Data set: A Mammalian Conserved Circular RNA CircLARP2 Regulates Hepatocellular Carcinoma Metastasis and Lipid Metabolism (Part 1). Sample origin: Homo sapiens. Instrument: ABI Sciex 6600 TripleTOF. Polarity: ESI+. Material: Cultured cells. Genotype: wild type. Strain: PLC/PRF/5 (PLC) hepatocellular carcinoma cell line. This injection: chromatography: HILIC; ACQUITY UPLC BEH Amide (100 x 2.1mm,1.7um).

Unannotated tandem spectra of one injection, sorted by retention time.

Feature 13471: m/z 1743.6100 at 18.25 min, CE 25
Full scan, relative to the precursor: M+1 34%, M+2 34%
     peak_mz       I(rel)
-------------------------
     565.554            5
     566.557            5
     843.773            4
     844.789            4
     869.791           67
     870.794           62
     895.806           93
     896.810          100
     921.823           14
     922.826           17

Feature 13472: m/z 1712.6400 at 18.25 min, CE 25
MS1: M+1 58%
     peak_mz       I(rel)
-------------------------
      85.101           26
     537.521           14
     563.537            9
     565.554           55
     566.557           28
     577.518           20
     578.522            9
     591.570          100
     592.573           54
     605.547            6

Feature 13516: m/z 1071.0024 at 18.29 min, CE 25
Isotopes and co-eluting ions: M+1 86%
     peak_mz       I(rel)
-------------------------
     102.128          100

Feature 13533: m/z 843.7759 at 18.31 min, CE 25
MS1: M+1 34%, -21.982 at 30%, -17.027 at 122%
     peak_mz       I(rel)
-------------------------
      85.102            1
     184.073            1
     565.553            2
     587.536            1
     843.774          100

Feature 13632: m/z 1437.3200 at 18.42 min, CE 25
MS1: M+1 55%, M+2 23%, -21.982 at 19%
     peak_mz       I(rel)
-------------------------
     361.307           27
     362.310            8
     729.650           97
     730.653          100
     755.666            4
     756.668            5

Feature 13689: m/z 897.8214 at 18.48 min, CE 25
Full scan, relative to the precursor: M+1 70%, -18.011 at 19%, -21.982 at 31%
     peak_mz       I(rel)
-------------------------
      85.102            1
     897.822          100

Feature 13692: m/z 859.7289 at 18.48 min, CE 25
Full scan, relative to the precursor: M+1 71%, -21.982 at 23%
     peak_mz       I(rel)
-------------------------
     369.350            1
     491.385           31
     859.728          100

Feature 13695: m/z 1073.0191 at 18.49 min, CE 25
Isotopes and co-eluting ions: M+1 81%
     peak_mz       I(rel)
-------------------------
     102.128          100

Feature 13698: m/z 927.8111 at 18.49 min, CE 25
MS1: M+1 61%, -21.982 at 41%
     peak_mz       I(rel)
-------------------------
      85.102            1
      95.086            1
     305.245            3
     645.556           15
     671.572            7
     927.812          100

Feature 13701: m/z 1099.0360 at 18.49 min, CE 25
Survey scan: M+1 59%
     peak_mz       I(rel)
-------------------------
     102.128          100
     968.873            4

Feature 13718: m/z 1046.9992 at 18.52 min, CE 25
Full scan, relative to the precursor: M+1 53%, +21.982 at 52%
     peak_mz       I(rel)
-------------------------
     102.128          100
     763.659            4
     789.672            4

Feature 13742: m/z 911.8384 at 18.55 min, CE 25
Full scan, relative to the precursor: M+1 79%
     peak_mz       I(rel)
-------------------------
      85.101            1
     543.416            1
     911.836          100

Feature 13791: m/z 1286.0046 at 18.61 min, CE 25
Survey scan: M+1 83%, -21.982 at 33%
     peak_mz       I(rel)
-------------------------
     917.661           56
    1286.005          100

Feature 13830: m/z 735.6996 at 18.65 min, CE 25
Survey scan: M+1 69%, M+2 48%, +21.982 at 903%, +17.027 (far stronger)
     peak_mz       I(rel)
-------------------------
      81.070           62
      95.086           28
      97.102           11
     109.101           18
     123.117           11
     184.073           10
     369.351           16
     447.419          100
     459.419           25
     735.691           50

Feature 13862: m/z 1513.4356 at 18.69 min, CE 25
     peak_mz       I(rel)
-------------------------
     109.101            3
     135.116            5
     147.117            7
     161.132            8
     175.148            4
     189.163            3
     243.211            3
     367.334            5
     369.351          100

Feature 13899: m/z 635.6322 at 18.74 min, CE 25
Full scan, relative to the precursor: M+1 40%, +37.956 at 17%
     peak_mz       I(rel)
-------------------------
      81.070           11
      83.086            8
      85.102           77
      95.086           15
      97.101           10
      99.117           13
     109.101            9
     113.133            7
     123.117            7
     635.624          100

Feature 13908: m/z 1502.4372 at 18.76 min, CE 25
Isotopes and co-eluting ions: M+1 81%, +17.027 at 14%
     peak_mz       I(rel)
-------------------------
      95.086            5
     109.101            5
     135.117            7
     147.116            8
     149.132            5
     161.132            8
     243.211            5
     369.351          100
     370.354           33
     383.366            8

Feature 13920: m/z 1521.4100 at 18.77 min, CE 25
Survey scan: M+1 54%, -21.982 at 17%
     peak_mz       I(rel)
-------------------------
     403.354           20
     404.357            7
     771.697           96
     772.700          100
     797.715            4
     798.720            4

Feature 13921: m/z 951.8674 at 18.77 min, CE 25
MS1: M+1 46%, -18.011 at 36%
     peak_mz       I(rel)
-------------------------
      83.086            1
      85.101            1
      95.086            1
      97.102            1
     279.267            1
     583.504            1
     676.665            1
     677.664            2
     678.669            2
     951.869          100

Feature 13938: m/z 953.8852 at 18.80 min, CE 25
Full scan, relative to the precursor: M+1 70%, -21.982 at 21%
     peak_mz       I(rel)
-------------------------
      85.102            1
     953.884          100

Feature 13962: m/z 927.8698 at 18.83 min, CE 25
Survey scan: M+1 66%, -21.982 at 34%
     peak_mz       I(rel)
-------------------------
      85.102            1
     537.521            1
     559.505            1
     649.651            1
     927.869          100

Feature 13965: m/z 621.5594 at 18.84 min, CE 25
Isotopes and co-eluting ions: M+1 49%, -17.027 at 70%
     peak_mz       I(rel)
-------------------------
      81.070           10
      85.101           22
      95.086           15
     109.101           13
     135.117           14
     149.132           12
     161.132           15
     175.148           10
     367.335           13
     621.551          100

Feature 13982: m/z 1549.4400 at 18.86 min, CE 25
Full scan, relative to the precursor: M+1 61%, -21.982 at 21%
     peak_mz       I(rel)
-------------------------
     417.369           25
     418.373            8
     785.713           98
     786.716          100

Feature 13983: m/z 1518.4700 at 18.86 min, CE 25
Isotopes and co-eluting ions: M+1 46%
     peak_mz       I(rel)
-------------------------
      95.086            3
     109.101            3
     135.117            8
     147.116            8
     149.132            4
     161.132           10
     175.148            5
     243.210            5
     369.351          100
     370.354           35

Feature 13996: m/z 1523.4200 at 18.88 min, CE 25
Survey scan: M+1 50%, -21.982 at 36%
     peak_mz       I(rel)
-------------------------
     391.355            3
     417.369           24
     418.372            8
     759.697           13
     760.700           11
     785.713           94
     786.716          100

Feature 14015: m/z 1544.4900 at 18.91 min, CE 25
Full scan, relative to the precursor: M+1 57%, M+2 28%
     peak_mz       I(rel)
-------------------------
     135.116            8
     147.117            7
     149.132            5
     161.132            9
     175.148            5
     189.163            3
     233.226            3
     243.210            5
     369.351          100
     370.354           34

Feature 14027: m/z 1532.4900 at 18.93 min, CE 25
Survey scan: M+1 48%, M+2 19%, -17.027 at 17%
     peak_mz       I(rel)
-------------------------
     135.117           10
     161.132           13
     175.148           10
     189.163           10
     287.272           14
     301.288           35
     369.351           95
     370.354           34
     383.366          100
     384.370           38

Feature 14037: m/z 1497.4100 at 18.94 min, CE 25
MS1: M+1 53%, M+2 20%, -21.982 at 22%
     peak_mz       I(rel)
-------------------------
     369.350            3
     391.354           27
     392.357            9
     759.697          100
     760.700           98

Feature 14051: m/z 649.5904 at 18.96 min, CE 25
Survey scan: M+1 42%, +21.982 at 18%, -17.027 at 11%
     peak_mz       I(rel)
-------------------------
      81.070           11
      85.102           11
      95.086           15
     109.101           13
     135.117           13
     149.132           12
     161.132           13
     175.148           10
     367.335           14
     649.587          100

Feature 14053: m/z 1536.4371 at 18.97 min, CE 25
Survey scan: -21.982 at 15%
     peak_mz       I(rel)
-------------------------
     431.383            4
     759.699           15
     785.713           10
     799.728          100

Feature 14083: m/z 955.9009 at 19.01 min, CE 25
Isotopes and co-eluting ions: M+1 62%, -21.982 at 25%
     peak_mz       I(rel)
-------------------------
      85.102            1
     537.526            1
     559.503            1
     565.559            1
     677.682            1
     955.900          100

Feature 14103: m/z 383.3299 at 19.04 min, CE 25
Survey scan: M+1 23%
     peak_mz       I(rel)
-------------------------
      81.070            6
      95.086            5
      97.101            2
     109.101            4
     163.148            2
     175.148            3
     247.243            2
     301.288            5
     313.288            2
     383.327          100

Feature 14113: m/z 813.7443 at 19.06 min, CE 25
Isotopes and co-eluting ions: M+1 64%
     peak_mz       I(rel)
-------------------------
     135.116            1
     147.117            1
     161.132            1
     184.073           16
     369.351            3
     445.401           27
     813.744          100

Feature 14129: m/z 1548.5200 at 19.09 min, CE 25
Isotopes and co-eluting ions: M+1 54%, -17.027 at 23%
     peak_mz       I(rel)
-------------------------
     109.101            4
     135.117            7
     147.117           10
     149.132            5
     161.132           10
     175.148            5
     203.179            4
     243.210            5
     369.351          100
     370.354           38

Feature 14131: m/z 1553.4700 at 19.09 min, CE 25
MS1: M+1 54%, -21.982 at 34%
     peak_mz       I(rel)
-------------------------
     419.385           25
     420.388            8
     787.728           96
     788.731          100

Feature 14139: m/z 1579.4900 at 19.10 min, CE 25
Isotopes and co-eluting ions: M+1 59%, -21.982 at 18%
     peak_mz       I(rel)
-------------------------
     445.401           22
     446.405            7
     787.727           14
     788.731           13
     813.744           99
     814.747          100

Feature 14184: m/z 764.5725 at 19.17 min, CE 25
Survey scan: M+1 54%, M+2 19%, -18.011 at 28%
     peak_mz       I(rel)
-------------------------
     102.128          100
     184.073            5
     301.809            3
     467.406            4

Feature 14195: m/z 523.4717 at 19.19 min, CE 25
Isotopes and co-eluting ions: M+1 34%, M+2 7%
     peak_mz       I(rel)
-------------------------
      81.070           10
      83.086            9
      85.102           13
      95.086           23
      97.101            8
     109.101           14
     123.117            8
     211.206            7
     239.236            7
     523.466          100

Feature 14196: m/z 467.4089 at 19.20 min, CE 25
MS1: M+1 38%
     peak_mz       I(rel)
-------------------------
      81.070           22
      83.086           13
      85.102           22
      95.086           36
      97.101            8
     109.101           31
     155.143           11
     183.174           11
     211.206            8
     467.414          100

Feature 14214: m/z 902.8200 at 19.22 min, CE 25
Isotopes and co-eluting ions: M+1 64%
     peak_mz       I(rel)
-------------------------
      81.070            5
      83.086            5
      95.086            7
      97.101            4
     109.101            4
     121.101            4
     135.117            4
     265.252            9
     603.533          100

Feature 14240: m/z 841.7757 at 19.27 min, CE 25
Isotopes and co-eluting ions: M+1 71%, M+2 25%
     peak_mz       I(rel)
-------------------------
      85.101            1
     146.982            2
     184.073            4
     369.351            2
     473.356            1
     473.432           16
     600.499            1
     724.489            1
     783.571            2
     841.769          100

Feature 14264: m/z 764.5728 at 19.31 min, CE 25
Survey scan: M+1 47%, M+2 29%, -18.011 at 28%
     peak_mz       I(rel)
-------------------------
     102.128          100
     184.073            4
     467.406            5

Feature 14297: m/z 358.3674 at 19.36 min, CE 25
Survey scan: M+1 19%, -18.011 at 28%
     peak_mz       I(rel)
-------------------------
      80.948            1
      82.945            1
      90.977            1
      96.922            2
     107.967            1
     139.981            1
     277.218            1
     340.358            1
     358.367          100

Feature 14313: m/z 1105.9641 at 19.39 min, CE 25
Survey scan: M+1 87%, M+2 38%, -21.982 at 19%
     peak_mz       I(rel)
-------------------------
     737.619           33
    1105.963          100

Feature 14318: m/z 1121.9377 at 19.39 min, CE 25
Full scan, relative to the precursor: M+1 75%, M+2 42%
     peak_mz       I(rel)
-------------------------
      77.003           76
     120.128           95
     196.993           77
     874.620           94
     998.189           86
    1032.315          100

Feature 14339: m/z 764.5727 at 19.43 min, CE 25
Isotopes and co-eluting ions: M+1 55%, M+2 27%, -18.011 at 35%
     peak_mz       I(rel)
-------------------------
     102.128          100
     184.073            4

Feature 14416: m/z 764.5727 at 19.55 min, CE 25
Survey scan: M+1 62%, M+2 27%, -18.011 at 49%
     peak_mz       I(rel)
-------------------------
     102.128          100
     184.073            4
     467.407            4

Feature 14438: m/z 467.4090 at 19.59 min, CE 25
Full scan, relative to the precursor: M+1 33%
     peak_mz       I(rel)
-------------------------
      81.070           18
      83.086           13
      85.101           21
      95.086           37
      97.101            9
     109.101           32
     123.117           11
     155.143           13
     183.174           14
     467.413          100

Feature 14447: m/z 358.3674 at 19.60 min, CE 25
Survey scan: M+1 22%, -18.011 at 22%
     peak_mz       I(rel)
-------------------------
      80.948            2
      82.945            1
      88.112            1
      90.977            1
      96.922            1
     107.967            1
     231.871            1
     313.056            1
     340.353            1
     358.367          100

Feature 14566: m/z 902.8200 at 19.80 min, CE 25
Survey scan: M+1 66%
     peak_mz       I(rel)
-------------------------
      81.070            4
      83.086            4
      95.086            7
      97.102            3
     109.101            4
     121.101            3
     135.116            4
     265.252           10
     603.533          100

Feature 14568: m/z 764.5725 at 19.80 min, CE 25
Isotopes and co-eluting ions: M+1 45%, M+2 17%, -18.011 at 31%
     peak_mz       I(rel)
-------------------------
     102.128          100
     184.073            4
     467.408            4

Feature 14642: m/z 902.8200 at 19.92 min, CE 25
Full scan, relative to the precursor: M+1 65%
     peak_mz       I(rel)
-------------------------
      81.070            5
      83.086            5
      95.086            6
      97.101            4
     109.101            4
     121.101            4
     135.117            4
     265.252            8
     575.499            3
     603.533          100

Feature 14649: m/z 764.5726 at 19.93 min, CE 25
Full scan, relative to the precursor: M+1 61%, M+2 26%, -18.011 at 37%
     peak_mz       I(rel)
-------------------------
     102.128          100
     184.073            4
     467.410            4

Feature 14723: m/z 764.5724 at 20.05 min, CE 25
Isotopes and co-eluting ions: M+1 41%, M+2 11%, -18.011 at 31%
     peak_mz       I(rel)
-------------------------
     102.128          100
     184.072            4
     467.406            3

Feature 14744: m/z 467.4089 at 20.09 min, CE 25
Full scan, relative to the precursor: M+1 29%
     peak_mz       I(rel)
-------------------------
      81.070           20
      83.086           13
      85.101           22
      95.086           33
     109.101           30
     123.117            9
     155.142           10
     183.174           13
     211.206            9
     467.413          100

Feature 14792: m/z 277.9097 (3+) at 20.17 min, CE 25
     peak_mz       I(rel)
-------------------------
      90.977          100
     107.967            4
     243.122            4
     260.165            4

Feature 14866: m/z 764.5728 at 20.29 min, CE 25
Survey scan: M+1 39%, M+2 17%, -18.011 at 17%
     peak_mz       I(rel)
-------------------------
     102.128          100
     465.395            3
     467.409            4

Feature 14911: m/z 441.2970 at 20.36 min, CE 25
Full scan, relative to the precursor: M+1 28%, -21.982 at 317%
     peak_mz       I(rel)
-------------------------
      80.948            7
      81.070            4
      90.976            5
      95.085            4
     101.059            4
     109.101            4
     129.054            3
     315.152            4
     357.145            4
     441.294          100

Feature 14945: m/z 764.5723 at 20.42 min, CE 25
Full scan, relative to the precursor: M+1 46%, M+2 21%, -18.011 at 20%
     peak_mz       I(rel)
-------------------------
     102.128          100
     467.410            4

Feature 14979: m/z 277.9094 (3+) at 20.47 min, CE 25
     peak_mz       I(rel)
-------------------------
      80.948            4
      90.977          100
     107.967            3
     243.123            3
     260.162            4
